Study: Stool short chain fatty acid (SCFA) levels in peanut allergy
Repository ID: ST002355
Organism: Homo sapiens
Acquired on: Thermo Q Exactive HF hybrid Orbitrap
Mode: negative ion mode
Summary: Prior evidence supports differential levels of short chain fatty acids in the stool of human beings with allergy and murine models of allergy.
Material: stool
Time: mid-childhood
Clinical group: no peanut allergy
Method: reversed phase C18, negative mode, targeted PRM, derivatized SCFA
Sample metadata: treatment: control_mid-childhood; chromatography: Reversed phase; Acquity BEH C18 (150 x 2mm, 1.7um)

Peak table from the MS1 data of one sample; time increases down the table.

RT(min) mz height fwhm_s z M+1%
4.06 455.787 1.6e4 3 - -
4.06 333.895 1.6e4 7 - -
4.06 334.842 1.6e4 2 - -
4.06 354.829 1.5e4 3 - -
4.06 186.933 1.2e4 12 - -
4.07 320.891 2.5e4 5 - -
4.07 259.856 2.3e4 3 - -
4.07 268.868 2.1e4 6 - -
4.07 195.924 2.1e4 8 - -
4.07 156.066 2.1e4 15 - -
4.07 388.801 1.9e4 6 - -
4.07 153.868 1.9e4 6 - -
4.07 208.824 1.9e4 3 - -
4.07 281.914 1.7e4 9 - -
4.07 171.931 1.7e4 3 - -
4.07 226.900 1.5e4 6 - -
4.07 164.897 1.5e4 3 - -
4.07 153.932 1.5e4 16 - -
4.07 325.868 1.5e4 4 - -
4.07 373.848 1.4e4 4 - -
4.07 346.867 1.4e4 14 - -
4.07 378.852 1.3e4 2 - -
4.07 183.913 1.2e4 5 - -
4.07 155.865 1.2e4 4 - -
4.07 186.914 1.0e4 2 - -
4.07 337.863 1.6e4 5 - -
4.07 458.862 1.5e4 12 - -
4.07 453.822 1.5e4 4 - -
4.07 204.937 2.5e4 7 - -
4.07 213.887 2.5e4 12 - -
4.07 244.900 2.4e4 7 - -
4.07 211.914 2.2e4 8 - -
4.07 200.880 2.0e4 9 - -
4.07 254.880 1.7e4 12 - -
4.07 274.859 1.6e4 10 - -
4.07 423.850 1.4e4 9 - -
4.07 312.888 1.4e4 3 - -
4.07 236.912 1.2e4 3 - -
4.07 206.921 9.7e3 2 - -
4.08 387.834 2.3e4 7 - -
